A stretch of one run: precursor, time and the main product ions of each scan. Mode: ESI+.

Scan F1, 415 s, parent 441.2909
79.0158	12
103.0210	10
113.1018	10
135.0870	11
138.0426	10
165.1400	11
242.1995	15
315.1458	25
315.1713	14
338.2899	9
361.1622	9
420.3530	11
422.4220	9
441.2912	100

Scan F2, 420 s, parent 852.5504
86.0571	13
146.9564	35
184.0527	100
223.0394	15
393.1252	13
416.2257	16
433.2247	15
455.3035	25
669.4858	24
670.4717	16
793.4730	16
795.4738	18
807.9932	21
852.5495	35

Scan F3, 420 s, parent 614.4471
104.0732	16
138.0258	100
152.0863	17
159.0746	19
178.9671	16
204.0642	26
223.0394	20
225.0135	22
264.2526	52
266.7810	19
283.2452	19
521.4974	21
555.3718	53
556.1823	18

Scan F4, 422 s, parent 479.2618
109.0674	16
137.0281	12
148.9663	10
207.0822	10
223.1137	9
247.2282	10
256.2534	10
283.1203	9
311.2718	10
347.1591	11
403.2248	13
414.2652	11
436.3322	10
479.2607	100

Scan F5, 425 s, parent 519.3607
154.9845	7
181.0274	9
195.0789	7
223.0721	7
235.1474	7
270.2959	7
276.9954	7
313.2662	7
348.3441	7
407.2323	77
408.2316	17
409.2369	10
480.2605	8
519.3630	100

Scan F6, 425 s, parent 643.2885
109.0673	9
117.0241	7
117.0589	9
128.0603	9
223.0335	7
273.1738	8
283.1069	7
283.2493	15
336.2268	7
418.1586	8
622.3347	8
640.6126	8
641.5266	10
643.2908	100

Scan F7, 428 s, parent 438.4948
95.0501	6
142.0899	7
149.0681	6
162.1032	7
214.1947	6
244.2438	6
256.2472	6
294.7650	6
318.7688	6
329.1344	7
336.3508	6
354.3642	9
365.6984	6
438.4977	100

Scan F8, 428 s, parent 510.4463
84.9922	19
97.0330	16
109.0313	64
109.0674	28
153.0260	31
155.0480	20
181.0262	100
181.0719	18
195.0956	16
199.0358	23
220.0890	16
508.5287	28
508.5799	34
510.4469	18

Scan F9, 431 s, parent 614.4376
89.0193	13
91.0345	13
98.0446	14
104.0732	24
158.1107	13
229.1198	13
239.0938	13
264.2521	36
265.2573	16
502.3125	18
503.3103	21
555.3722	13
556.3751	20
614.4379	100

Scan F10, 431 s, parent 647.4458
117.0608	11
149.9947	11
177.0662	17
181.0255	11
203.1075	12
293.1972	11
305.0938	12
312.2784	12
337.0890	11
442.2867	11
459.2431	12
535.3207	32
643.2876	11
647.4467	100

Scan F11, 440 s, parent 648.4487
219.0548	9
405.1949	11
423.1891	12
424.2144	15
479.2283	9
507.4042	10
529.3959	12
535.3148	50
536.3193	31
644.2949	11
645.2944	100
646.2990	39
646.5256	11
648.4498	78

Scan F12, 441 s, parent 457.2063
88.0481	8
107.0128	8
132.0146	10
146.0299	8
175.8528	11
196.0648	16
197.0778	10
206.0953	8
246.0847	100
247.0921	19
247.2188	9
254.2690	8
455.2272	8
455.3375	8

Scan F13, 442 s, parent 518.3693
249.0516	11
296.2403	11
305.1202	16
306.1199	13
361.1820	100
361.2285	10
362.1854	40
362.2510	9
363.1982	19
379.1952	10
417.2460	50
418.2453	23
473.3103	19
474.3092	10

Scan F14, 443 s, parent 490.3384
147.0876	2
249.0508	13
250.0559	2
305.1162	40
306.1218	8
361.1829	100
362.1851	27
363.1900	7
416.9157	1
417.2476	29
418.2491	4
418.3149	2
473.3104	7
474.3119	4

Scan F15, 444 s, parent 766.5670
86.0579	23
146.9543	43
163.9832	46
184.0515	96
279.2572	16
561.5237	25
605.5458	20
623.5041	15
625.5153	17
638.4470	15
707.4967	100
708.5051	31
709.5064	25
766.5700	72

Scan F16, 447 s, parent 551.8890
89.0231	24
127.1148	26
133.0563	100
177.0885	50
188.0782	25
221.1233	25
222.1181	26
253.2716	25
254.1267	21
270.2639	31
499.3499	22
512.2886	26
549.3787	21
549.4111	38

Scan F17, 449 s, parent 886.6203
264.2528	6
280.2940	5
283.0050	6
369.1928	4
428.6796	4
438.4967	9
439.5030	4
460.4250	4
546.5184	7
547.5203	4
629.5469	5
881.1575	4
884.6074	49
886.6193	100

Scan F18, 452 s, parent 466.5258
97.0781	15
127.0654	11
135.0036	13
139.0511	13
168.9998	12
214.2324	12
226.2343	11
228.0015	13
241.8992	17
242.2642	14
410.3898	11
463.4868	12
464.5087	17
466.5287	100

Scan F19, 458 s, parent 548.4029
97.0624	12
110.0727	12
154.9856	13
206.0419	11
219.1196	13
250.2444	12
301.2752	11
376.3847	100
377.3852	37
378.3933	11
394.3930	48
474.3594	23
509.3074	15
548.4030	19

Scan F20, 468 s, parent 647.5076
80.9115	10
81.0296	10
119.0548	10
124.9649	11
133.0699	10
138.0260	9
156.1367	11
161.0618	11
184.0511	100
185.0566	9
186.0551	9
217.1112	9
275.0531	9
507.7469	13

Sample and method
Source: Homo sapiens
Mass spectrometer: maXis
Study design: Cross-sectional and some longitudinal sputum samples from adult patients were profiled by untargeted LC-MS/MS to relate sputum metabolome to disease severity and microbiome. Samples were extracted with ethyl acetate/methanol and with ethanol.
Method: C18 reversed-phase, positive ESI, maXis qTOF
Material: sputum
Dataset: Cross Sectional CF Sputum Samples
Tags: cystic fibrosis, sputum
Accession: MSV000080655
